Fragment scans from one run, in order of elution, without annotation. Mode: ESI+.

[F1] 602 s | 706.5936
BEGIN PEAKS
184.0734:312
349.2100:34
349.2700:262
350.3027:999
351.2498:23
351.3045:226
353.2650:20
379.2797:456
380.2865:145
381.2913:26
703.5756:92
704.5776:48
END PEAKS

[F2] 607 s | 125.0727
BEGIN PEAKS
78.0347:163
83.0635:227
84.0458:116
125.0742:999
END PEAKS

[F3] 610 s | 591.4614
BEGIN PEAKS
293.2040:43
294.2151:9
321.2396:41
431.1898:9
445.2021:13
445.2333:9
446.2071:10
447.2196:24
460.2214:19
461.2383:13
462.2354:17
473.2267:14
474.2373:18
487.2493:30
505.2248:15
531.2360:20
532.2436:10
533.2557:56
534.2584:16
565.2904:9
589.3499:9
591.4603:999
END PEAKS

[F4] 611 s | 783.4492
BEGIN PEAKS
184.0722:132
207.0960:19
225.1128:11
295.1530:55
309.1653:62
313.1212:24
341.1893:10
391.2090:18
397.1873:19
409.2175:39
493.2802:13
497.2719:25
498.2693:15
511.2881:39
512.2908:11
581.3262:12
585.2734:14
681.3795:14
695.4006:12
780.5621:15
781.5507:14
783.4508:999
END PEAKS

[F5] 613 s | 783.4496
BEGIN PEAKS
125.0005:16
184.0704:102
207.0991:21
225.1085:57
226.1122:16
295.1075:13
295.1499:46
296.1502:15
309.1641:58
313.1272:20
391.2069:15
409.2193:25
479.2534:15
493.2708:13
497.2733:46
498.2650:12
511.2899:31
681.3915:19
695.3980:40
713.3666:13
781.5142:15
783.4492:999
END PEAKS

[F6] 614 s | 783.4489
BEGIN PEAKS
124.0854:15
184.0720:130
225.1092:29
295.1509:59
309.1649:63
397.1790:17
409.2152:56
410.2188:18
479.2664:56
493.2714:21
497.2732:46
498.2899:14
499.2794:14
511.2883:52
512.2921:17
581.3133:17
681.3791:31
695.3977:28
780.5416:20
781.4448:16
781.5232:17
783.4506:999
END PEAKS

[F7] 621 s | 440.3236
BEGIN PEAKS
114.9847:85
118.0821:97
123.0731:85
124.1201:80
153.1094:82
167.1812:97
187.1255:91
256.2623:109
258.0240:97
300.2251:82
300.2938:162
324.2743:88
397.2317:127
397.3515:127
399.2343:85
408.2363:85
409.2798:94
414.2960:103
425.3231:85
438.2872:100
438.5063:94
440.3279:999
END PEAKS

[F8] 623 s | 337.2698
BEGIN PEAKS
101.0610:40
109.1026:38
174.9902:27
181.1571:29
200.0494:27
215.1069:42
227.1977:27
234.9726:36
262.1774:32
277.1682:33
283.2373:31
289.1708:27
294.2310:45
296.1607:34
298.3180:29
303.2791:31
303.7319:73
316.2218:40
331.1979:45
332.2242:36
335.1375:41
337.2709:999
END PEAKS

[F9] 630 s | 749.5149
BEGIN PEAKS
112.1082:14
184.0748:19
221.1712:16
313.1779:16
313.2746:18
363.2524:28
365.2645:148
366.2658:34
377.2586:14
393.2946:19
407.2401:85
421.3239:21
589.2781:16
629.0247:14
703.3615:18
745.5198:20
746.4427:21
746.5134:17
746.5496:15
747.5247:18
747.5817:25
749.5199:999
END PEAKS

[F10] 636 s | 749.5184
BEGIN PEAKS
282.2687:9
337.2338:85
338.2328:19
365.2597:44
366.2614:12
391.2832:83
392.2834:11
393.3142:12
407.2363:29
420.2995:13
423.3165:11
435.2711:110
436.2731:27
502.2615:10
608.4803:11
714.4752:11
746.4454:10
746.4797:15
746.5151:17
747.4413:12
747.5023:12
749.5173:999
END PEAKS

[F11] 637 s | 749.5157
BEGIN PEAKS
140.0073:17
166.0599:13
184.0694:21
337.2336:45
349.2656:23
365.2691:19
366.2751:20
389.3117:13
390.7402:13
391.2805:64
392.2893:17
395.3088:18
407.2316:25
408.2352:17
435.2700:122
436.2758:34
746.5078:15
746.5482:16
747.2012:19
747.4919:26
747.5546:25
749.5173:999
END PEAKS

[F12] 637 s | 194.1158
BEGIN PEAKS
134.0706:91
135.0405:351
136.0447:108
151.0845:77
176.0643:68
194.1140:999
END PEAKS

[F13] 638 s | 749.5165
BEGIN PEAKS
123.1171:25
125.0080:23
184.0700:33
322.3050:20
333.7161:18
337.2342:54
338.2488:22
365.2612:48
382.2951:17
391.2752:39
391.3200:29
392.3247:21
395.2991:19
407.2464:19
428.3692:18
435.2699:102
436.2874:25
450.3144:18
658.4023:17
747.5621:29
747.5950:27
749.5145:999
END PEAKS

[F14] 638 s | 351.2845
BEGIN PEAKS
83.0855:24
95.0897:25
179.1001:29
179.1442:34
187.0922:39
192.0701:27
202.0664:50
227.1234:39
273.0565:55
307.1413:42
309.3202:22
331.3141:31
336.2405:22
349.1229:24
349.1640:55
349.2681:999
349.3620:45
351.2850:852
END PEAKS

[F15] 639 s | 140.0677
BEGIN PEAKS
114.0896:102
116.9681:83
140.0693:999
END PEAKS

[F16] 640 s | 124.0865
BEGIN PEAKS
123.0604:51
123.0927:67
124.0379:999
124.0853:802
124.1119:25
END PEAKS

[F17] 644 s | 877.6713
BEGIN PEAKS
103.0584:25
173.1294:24
280.2328:26
293.2038:81
315.1966:30
318.2245:28
337.2325:129
381.2081:27
381.3027:31
463.2727:27
521.3150:26
563.3147:32
563.4226:70
563.4634:26
564.3887:27
586.3121:27
589.4197:24
607.4484:95
608.4583:38
664.2686:25
875.6263:36
877.6744:999
END PEAKS

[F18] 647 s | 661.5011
BEGIN PEAKS
114.0665:37
191.1072:28
261.2210:30
264.2708:28
337.2359:117
338.2385:50
347.2586:73
349.1949:23
365.2688:66
366.2648:33
367.1489:36
465.3150:23
520.4709:27
559.3719:24
623.5318:27
646.3011:24
655.1163:23
658.4755:54
658.6099:23
659.4413:25
659.4945:70
661.5009:999
END PEAKS

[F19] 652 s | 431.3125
BEGIN PEAKS
135.1036:70
172.0986:76
173.0839:144
177.0904:95
191.1384:103
203.1080:73
230.1492:84
231.1459:106
232.1541:70
258.1878:97
303.9858:84
319.1339:68
373.1996:76
375.2150:76
412.3624:70
413.3828:97
414.3741:89
416.2572:127
417.2542:265
420.2616:73
429.3354:100
431.3138:999
END PEAKS

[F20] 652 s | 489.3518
BEGIN PEAKS
107.0904:83
129.0663:75
151.0735:96
161.0188:73
180.1502:75
184.9491:104
205.1416:68
222.0315:78
226.0942:88
267.1491:75
287.7591:75
310.8820:88
350.3151:81
397.3266:70
399.3757:91
426.0081:73
469.2409:104
470.3716:73
479.8313:70
486.3581:138
487.3672:96
489.3492:999
END PEAKS

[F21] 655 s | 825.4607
BEGIN PEAKS
167.1057:10
184.0732:14
207.0977:12
267.1252:23
281.1387:26
282.1388:10
295.1502:45
296.1516:15
309.1667:18
369.1472:15
383.1663:13
451.2307:14
465.2412:34
479.2619:31
539.2898:14
553.2979:33
554.3002:11
567.3064:13
723.3868:18
737.4075:22
823.5961:9
825.4593:999
END PEAKS

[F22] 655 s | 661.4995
BEGIN PEAKS
137.0580:28
163.1142:27
193.0160:22
198.0539:34
215.1343:42
216.0631:205
238.1839:23
280.2599:25
337.2331:936
337.3011:26
338.2326:140
347.2487:178
348.2348:42
400.3449:25
523.4665:44
524.4998:159
525.5027:36
658.4725:25
659.3817:33
659.4330:32
659.4796:74
661.5013:999
END PEAKS

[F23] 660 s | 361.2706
BEGIN PEAKS
105.0676:48
127.1104:46
135.1191:51
164.0380:86
210.1036:44
219.0164:35
240.1848:53
265.2603:75
278.0558:40
280.9207:35
359.2212:55
361.2706:999
END PEAKS

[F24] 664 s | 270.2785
BEGIN PEAKS
124.0826:677
169.1234:709
173.2117:999
191.9895:677
193.0621:516
202.0305:580
245.9761:806
252.2613:773
255.0512:709
END PEAKS

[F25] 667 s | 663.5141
BEGIN PEAKS
216.0680:50
216.1347:31
251.0469:33
312.2939:60
337.2342:80
349.2744:31
363.2467:65
376.2315:24
511.7275:26
521.5301:26
522.4011:26
522.4897:439
523.4902:89
524.5028:201
525.5024:40
527.4240:27
527.5366:30
608.4071:29
647.5123:31
660.4867:35
661.4982:847
663.5146:999
END PEAKS

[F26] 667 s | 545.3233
BEGIN PEAKS
114.0626:69
121.8699:48
135.0775:48
137.0594:93
147.1149:45
165.0872:85
166.0969:64
202.1174:128
226.1166:54
275.1059:52
281.1107:48
296.8784:45
330.6975:59
371.2186:47
417.3675:119
429.3746:47
522.3421:47
542.4297:59
543.3713:97
543.3956:114
543.4471:55
545.3248:999
END PEAKS

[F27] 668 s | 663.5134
BEGIN PEAKS
216.0591:56
216.1402:29
253.2156:36
270.2768:55
294.2789:32
308.2986:31
312.2867:59
337.2367:95
409.3185:27
439.2043:25
487.2672:27
495.2639:42
504.3177:27
522.4875:409
523.4911:169
524.5045:202
525.5070:27
551.3201:44
552.3358:31
660.4963:53
661.5001:719
663.5125:999
END PEAKS

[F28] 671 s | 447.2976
BEGIN PEAKS
147.1177:425
165.0953:425
183.0447:367
187.0360:367
188.0409:666
202.1149:723
216.1294:562
226.1254:402
230.1593:758
231.1500:436
239.0484:379
253.2798:436
261.9511:425
357.1722:471
360.1701:471
361.1866:402
427.3518:999
428.3639:815
429.3706:551
431.2652:907
445.2727:494
445.3690:402
END PEAKS

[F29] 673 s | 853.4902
BEGIN PEAKS
83.0921:31
283.0214:34
295.1502:126
296.1537:57
309.1667:57
383.1645:29
397.1824:27
398.1793:44
407.2470:30
412.2609:26
465.2662:35
479.2643:96
493.2733:28
567.3137:76
581.3275:28
587.3524:32
663.3582:37
752.4233:49
808.0010:77
808.7775:27
851.5688:73
853.4939:999
END PEAKS

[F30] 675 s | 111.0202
BEGIN PEAKS
78.0014:181
78.9985:169
84.9988:181
88.0056:368
97.0106:999
100.0153:206
106.0155:687
END PEAKS

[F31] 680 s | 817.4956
BEGIN PEAKS
107.0868:156
121.1007:50
125.0599:50
125.0951:179
131.0854:34
149.0943:220
167.1055:569
168.1084:51
185.1156:169
255.1590:58
259.1517:37
273.1161:33
273.1684:999
274.1707:209
287.1809:61
421.2540:45
457.2751:43
527.3189:214
545.3327:105
546.3247:38
799.4864:68
800.4963:39
END PEAKS

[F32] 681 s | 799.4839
BEGIN PEAKS
107.0816:125
121.1004:121
125.0624:87
125.0968:176
149.0954:236
167.1056:793
168.1044:93
184.0744:102
185.1172:131
255.1553:83
273.1666:176
337.2752:248
339.1777:70
343.1748:95
421.2552:212
422.2663:89
527.3209:999
528.3165:165
529.3230:93
541.3419:165
600.4176:102
797.5333:95
END PEAKS

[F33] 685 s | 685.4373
BEGIN PEAKS
86.0957:24
207.1325:15
230.1979:15
251.0938:15
273.1843:21
299.2556:22
331.1862:15
339.2643:16
359.2494:19
390.3464:20
526.4974:28
530.8580:19
638.1652:16
649.4553:18
665.4766:30
665.5704:18
673.4952:18
682.4871:34
682.5212:23
682.6516:20
683.4871:53
685.4351:999
END PEAKS

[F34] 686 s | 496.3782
BEGIN PEAKS
187.0956:45
202.1236:125
215.1302:63
218.1534:42
226.1277:35
239.1310:41
242.1528:45
254.1299:36
254.1600:67
300.2296:75
301.2451:36
311.2220:48
324.2350:58
326.2437:53
340.2573:39
366.1559:37
372.2635:78
383.2506:72
437.3282:41
480.3542:56
494.5623:102
496.3777:999
END PEAKS

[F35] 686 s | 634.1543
BEGIN PEAKS
91.0598:61
149.0911:65
217.1009:61
225.0399:109
226.0535:88
227.1726:59
239.1926:59
373.0957:163
398.3549:75
399.3293:63
449.1140:61
494.4919:344
495.4911:281
561.3401:90
630.4651:78
630.8047:61
631.3919:98
631.4619:153
632.4100:75
632.4638:159
632.5193:151
634.1483:999
END PEAKS

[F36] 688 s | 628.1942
BEGIN PEAKS
201.1125:110
223.0627:523
225.0416:211
285.0093:667
291.1967:149
297.0804:228
299.0607:433
341.0034:123
355.0659:713
356.0675:248
357.0734:125
359.0238:224
371.0960:999
372.0977:377
373.0913:157
374.1035:155
397.3799:116
430.0929:125
445.1172:241
446.1128:170
625.4281:131
626.4478:136
END PEAKS

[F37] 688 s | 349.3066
BEGIN PEAKS
85.0992:351
88.1118:999
89.0626:385
108.0856:333
114.0909:368
137.1326:473
184.1507:333
198.1823:701
212.1927:298
219.0133:421
226.2085:298
229.0248:315
240.2313:280
267.2606:561
275.0738:438
278.1496:421
282.2702:421
319.1223:263
327.2101:298
347.1803:421
347.2501:368
END PEAKS

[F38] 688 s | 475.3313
BEGIN PEAKS
122.1063:38
126.0952:55
151.0836:55
166.1141:55
174.0567:38
186.0901:62
186.1286:38
188.1019:64
214.1216:38
216.1380:42
228.1413:40
229.1388:67
243.1596:63
258.1837:999
259.1867:256
260.1854:67
275.1527:37
334.7109:37
365.2942:37
457.3029:38
473.2575:63
473.3008:173
END PEAKS

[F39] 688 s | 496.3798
BEGIN PEAKS
118.9640:42
151.0827:56
175.0981:48
183.1237:44
185.0132:41
188.0900:42
198.0953:42
202.1169:56
215.1293:47
235.1473:50
242.1494:50
243.2111:47
282.1660:45
300.2351:60
355.3251:45
357.2119:41
368.2156:56
382.2419:105
476.4490:41
493.3575:75
494.5656:142
496.3782:999
END PEAKS

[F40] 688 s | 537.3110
BEGIN PEAKS
84.0448:47
111.1167:55
119.0826:65
137.0569:43
201.1067:43
228.1418:81
254.1582:53
254.2821:45
258.9011:47
276.1989:60
280.2651:61
282.2741:101
283.2819:61
301.9665:53
336.3520:50
344.1964:53
364.8495:55
401.2783:45
430.4008:83
445.3950:58
525.8585:70
537.3109:999
END PEAKS

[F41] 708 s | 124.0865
BEGIN PEAKS
83.0643:27
124.0871:999
END PEAKS

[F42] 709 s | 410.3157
BEGIN PEAKS
129.0554:71
150.0662:63
151.0766:650
152.0774:99
160.1208:71
162.1409:82
163.0747:198
177.0048:58
189.0888:159
191.1089:63
192.1103:167
194.1309:63
203.1767:66
206.1288:88
206.2024:85
245.2342:66
251.0744:63
297.2368:58
313.1606:63
335.2155:60
408.3817:71
410.3150:999
END PEAKS

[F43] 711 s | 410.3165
BEGIN PEAKS
85.0664:96
93.0729:162
96.0896:89
107.0764:104
135.1106:131
137.0614:127
151.0586:116
151.0750:181
175.1082:96
184.8836:177
185.1002:104
187.0522:93
200.9426:85
202.1339:85
203.1051:89
213.1210:100
249.1305:96
255.2116:131
365.3804:131
376.7318:104
408.7596:108
410.3115:999
END PEAKS

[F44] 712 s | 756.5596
BEGIN PEAKS
145.0955:12
147.1174:16
148.8974:11
175.1203:9
184.0738:117
203.1440:12
259.1643:10
284.1606:10
306.2761:9
341.1636:16
397.2830:9
399.1266:9
479.7350:11
502.3279:14
530.3503:12
590.3174:12
636.1512:12
738.5539:10
753.4821:17
753.5355:10
754.5292:24
756.5588:999
END PEAKS

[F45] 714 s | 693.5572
BEGIN PEAKS
117.0930:78
202.1161:109
209.0087:67
210.0604:72
211.2101:80
268.2577:71
282.2756:90
298.3087:109
326.2989:133
534.5332:164
535.5330:80
550.5118:380
551.5215:187
552.5311:904
553.4705:78
553.5463:538
554.5498:82
690.5095:147
691.4331:69
691.5369:320
691.8745:97
693.5632:999
END PEAKS

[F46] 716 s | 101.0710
BEGIN PEAKS
98.0052:162
101.0703:999
END PEAKS

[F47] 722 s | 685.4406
BEGIN PEAKS
101.0733:77
120.0872:108
166.1227:75
184.0732:106
236.1405:77
238.9950:72
268.2473:84
307.2293:75
334.2081:75
340.3271:82
345.0592:91
356.2713:79
361.2329:82
520.5168:87
548.5240:70
621.4530:79
661.4621:91
682.4625:149
683.3417:82
683.4881:166
683.5648:77
685.4384:999
END PEAKS

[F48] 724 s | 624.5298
BEGIN PEAKS
95.0839:74
109.1029:66
121.0990:92
123.1128:117
135.1192:71
151.1469:71
159.1149:112
197.1534:68
243.2062:89
244.2164:78
261.2176:398
262.2229:121
279.2299:551
280.2344:120
307.2599:329
308.2604:111
325.2706:999
326.2784:255
423.3370:69
621.4379:106
621.4938:125
622.5388:96
END PEAKS

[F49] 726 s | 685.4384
BEGIN PEAKS
117.0927:93
257.2061:55
325.2716:44
330.7193:46
335.2409:53
387.2379:72
442.3539:46
453.2907:44
455.3445:47
468.1853:44
550.5624:61
590.6172:52
647.4655:46
661.9728:55
663.4477:47
682.6254:47
683.1877:52
683.4257:66
683.4871:118
683.5101:104
683.6550:52
685.4385:999
END PEAKS

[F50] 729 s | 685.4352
BEGIN PEAKS
149.1341:46
184.0713:51
228.1688:44
285.0140:51
296.1968:53
355.0609:51
356.0655:47
359.0248:51
369.2090:43
371.1003:49
381.2187:67
389.2691:68
390.2740:61
417.2572:44
486.7542:43
516.4494:68
628.3870:46
682.4713:54
682.5452:51
683.4334:122
683.4808:135
685.4319:999
END PEAKS

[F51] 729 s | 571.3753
BEGIN PEAKS
123.1145:68
149.1184:92
200.0782:66
249.1509:66
299.1334:77
300.2834:81
311.1137:105
365.1878:130
366.1704:61
400.2650:68
427.7798:77
433.2353:70
434.2460:90
435.2505:92
503.2974:147
521.3242:86
552.4595:72
553.4484:64
568.4240:92
569.4113:147
569.4531:105
571.3755:999
END PEAKS

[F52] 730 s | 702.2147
BEGIN PEAKS
223.0637:355
225.0450:411
266.9972:289
281.0475:211
285.0067:519
297.0832:255
299.0612:619
300.0598:225
301.0565:178
341.0201:202
355.0664:805
356.0686:162
359.0281:366
371.0981:999
372.1013:246
429.0891:360
445.1194:371
446.1223:269
447.1216:197
559.4770:215
700.4918:199
702.2180:162
END PEAKS

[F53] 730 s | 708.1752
BEGIN PEAKS
184.0729:57
203.1846:56
225.0431:89
225.0722:53
247.0070:57
285.0178:64
299.0573:89
301.0566:65
355.0703:67
356.0643:57
361.0188:119
373.0963:143
376.0783:69
426.3280:58
447.1196:56
448.1099:61
607.3872:57
704.5252:54
705.4745:78
706.1557:109
706.4871:242
708.1667:999
END PEAKS

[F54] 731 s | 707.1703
BEGIN PEAKS
223.0624:88
286.0105:39
287.0061:47
298.0899:45
299.0508:35
300.0635:51
355.0646:100
357.0676:63
371.0960:110
372.1082:47
373.1007:85
430.0963:31
431.0927:72
438.2905:37
445.1183:32
447.1139:75
551.3304:33
703.5051:59
704.5173:38
704.5820:49
705.4950:47
707.1674:999
END PEAKS

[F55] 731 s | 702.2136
BEGIN PEAKS
167.0552:135
184.0718:169
223.0641:487
225.0406:524
281.0484:137
285.0081:385
297.0891:218
298.0773:127
299.0605:473
300.0599:151
355.0680:999
356.0727:379
357.0774:159
359.0243:308
361.0263:167
371.1013:643
372.1003:222
373.0970:222
429.0873:363
445.1188:399
446.1148:159
559.4700:298
END PEAKS

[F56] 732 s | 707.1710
BEGIN PEAKS
184.0750:101
207.0337:51
223.0639:129
224.0539:70
286.0132:64
355.0649:107
356.0717:86
357.0679:193
371.1011:136
372.1089:76
373.1053:78
374.0937:70
429.0722:52
431.0858:52
445.1195:78
447.1114:137
562.5283:61
703.5168:101
704.5126:120
705.4480:82
705.5074:84
707.1622:999
END PEAKS

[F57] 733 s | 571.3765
BEGIN PEAKS
129.0653:58
167.0005:50
171.0444:52
230.0308:47
252.2619:55
264.2663:61
283.0882:55
311.1323:68
338.1865:50
379.1870:50
391.1848:77
433.2354:102
434.2379:146
470.2794:60
551.4284:48
551.5125:51
553.3608:78
568.4141:108
569.3685:48
569.4406:118
569.5095:48
571.3757:999
END PEAKS

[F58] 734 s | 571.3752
BEGIN PEAKS
105.0697:89
115.9531:78
137.0007:81
145.0651:78
183.0726:75
227.0129:75
247.1691:81
282.2709:110
365.1725:183
394.2822:89
400.2662:75
433.2305:280
434.2404:320
437.8404:105
468.5619:97
503.3192:164
552.4914:118
568.3970:83
568.4297:124
568.8043:78
569.5682:97
571.3737:999
END PEAKS

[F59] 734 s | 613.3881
BEGIN PEAKS
163.1441:88
202.1216:62
223.1004:76
229.1432:62
248.1185:88
263.1679:80
272.7042:59
298.2424:60
315.1975:78
356.1739:59
423.3627:152
424.7612:105
438.3760:64
449.8401:64
504.3311:62
508.4402:64
535.2549:76
571.3788:125
595.4727:121
611.4362:92
611.5132:59
613.3867:999
END PEAKS

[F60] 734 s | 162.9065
BEGIN PEAKS
122.0736:199
123.0934:89
124.0729:81
132.9663:110
162.9082:999
END PEAKS

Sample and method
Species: Mus musculus
Acquired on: maXis
Preparation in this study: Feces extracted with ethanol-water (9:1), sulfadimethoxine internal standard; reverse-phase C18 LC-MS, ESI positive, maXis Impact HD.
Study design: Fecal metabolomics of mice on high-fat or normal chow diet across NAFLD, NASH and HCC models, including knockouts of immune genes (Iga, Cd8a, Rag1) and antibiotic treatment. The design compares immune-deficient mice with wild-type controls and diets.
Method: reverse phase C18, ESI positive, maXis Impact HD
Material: feces
Extract: ethanol-water (9:1)
Time: 2 months
Health: no IgA
Treatment: normal chow diet
Genotype: Iga knockout
Strain: C57Bl/6
Antibiotics: none
Study: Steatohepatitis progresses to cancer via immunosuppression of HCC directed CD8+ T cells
